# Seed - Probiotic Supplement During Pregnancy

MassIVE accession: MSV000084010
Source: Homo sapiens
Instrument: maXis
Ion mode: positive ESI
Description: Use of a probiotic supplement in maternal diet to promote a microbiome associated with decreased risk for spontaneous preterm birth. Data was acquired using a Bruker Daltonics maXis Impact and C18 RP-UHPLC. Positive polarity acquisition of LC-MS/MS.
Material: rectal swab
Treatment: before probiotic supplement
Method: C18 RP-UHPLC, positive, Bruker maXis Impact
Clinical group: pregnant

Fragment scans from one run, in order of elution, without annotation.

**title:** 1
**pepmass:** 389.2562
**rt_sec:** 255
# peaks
143.1092: 431
173.1076: 313
217.0827: 638
223.0723: 305
235.0973: 1742
287.1560: 305
370.2201: 309
387.2311: 521
387.2776: 775
389.2558: 10000

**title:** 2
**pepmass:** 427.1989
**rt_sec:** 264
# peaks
133.1037: 467
209.0848: 751
255.0912: 504
273.1043: 555
407.2918: 457
425.2195: 10000
427.1981: 3813

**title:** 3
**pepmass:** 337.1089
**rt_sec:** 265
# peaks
105.0718: 638
137.1054: 444
147.1195: 524
151.0759: 434
176.0728: 823
185.0548: 424
226.1289: 494
229.1304: 424
319.2444: 598
335.1860: 10000
337.1079: 2468

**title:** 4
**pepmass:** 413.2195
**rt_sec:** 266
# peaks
99.0462: 217
109.0656: 229
112.0756: 1571
123.0582: 238
125.0991: 250
127.0765: 332
149.0976: 391
151.0422: 236
173.1336: 299
180.1025: 330
206.1574: 346
224.1637: 287
255.2137: 280
273.2265: 481
303.0886: 283
410.2938: 737
411.2040: 797
413.2180: 10000

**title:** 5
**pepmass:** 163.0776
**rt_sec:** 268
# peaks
77.0401: 2998
95.0511: 946
105.0357: 10000
106.0383: 1632

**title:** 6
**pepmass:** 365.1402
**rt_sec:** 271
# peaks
165.0933: 2637
179.0069: 3393
211.1421: 2728
347.1871: 4274
349.1985: 2394
349.2822: 3666
350.2011: 3697
363.1415: 3666
363.1815: 9453
363.2223: 9970
365.1382: 10000

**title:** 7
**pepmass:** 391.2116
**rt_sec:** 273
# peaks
79.0550: 349
119.0875: 543
121.1040: 346
142.1627: 287
147.1182: 343
175.1160: 305
179.0006: 311
197.0130: 637
211.1490: 349
258.0969: 301
259.1742: 315
261.1105: 298
295.0873: 464
373.2004: 422
374.2630: 322
389.1980: 934
389.2436: 786
391.2137: 10000

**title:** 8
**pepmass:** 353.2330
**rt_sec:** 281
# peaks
84.0856: 184
93.0717: 262
143.0837: 173
158.0991: 184
194.1519: 190
195.1029: 186
197.0169: 186
225.0833: 202
251.0980: 198
257.1071: 184
269.1087: 167
273.2001: 190
317.2205: 169
334.2113: 194
335.2352: 227
335.2731: 250
351.2166: 2639
353.2335: 10000

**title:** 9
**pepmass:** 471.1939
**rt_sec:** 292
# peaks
209.0497: 2549
223.0617: 1260
227.0610: 7964
227.1302: 1178
228.0647: 1545
233.0845: 817
245.0726: 9370
245.1474: 1080
261.1120: 2585
263.0810: 5166
283.0864: 3101
284.0900: 811
301.0982: 7305
302.1003: 1041
319.1090: 2329
469.2351: 959
469.2839: 1003
471.1940: 10000

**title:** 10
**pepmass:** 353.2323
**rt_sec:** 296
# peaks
96.0881: 464
98.9775: 458
105.0715: 568
111.0812: 475
145.1008: 510
201.0264: 574
219.1398: 487
220.1439: 469
251.1176: 440
253.0894: 672
351.2168: 10000
351.2716: 759
353.2309: 5479

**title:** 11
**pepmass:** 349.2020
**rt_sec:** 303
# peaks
84.0817: 1442
105.0337: 1921
107.0867: 2010
119.0880: 1370
120.0800: 1886
135.0797: 1566
158.1029: 1370
164.1117: 1370
199.0658: 1743
206.1186: 1442
234.1124: 1423
349.1999: 10000

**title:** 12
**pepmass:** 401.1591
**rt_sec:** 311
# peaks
69.0720: 125
105.0695: 126
115.9605: 229
118.0549: 131
137.0618: 177
149.0590: 150
171.0992: 129
175.1476: 176
209.0784: 152
229.0755: 135
238.1814: 183
247.0926: 143
254.2101: 183
279.1231: 152
335.1868: 145
398.2021: 136
399.2663: 138
401.1584: 10000
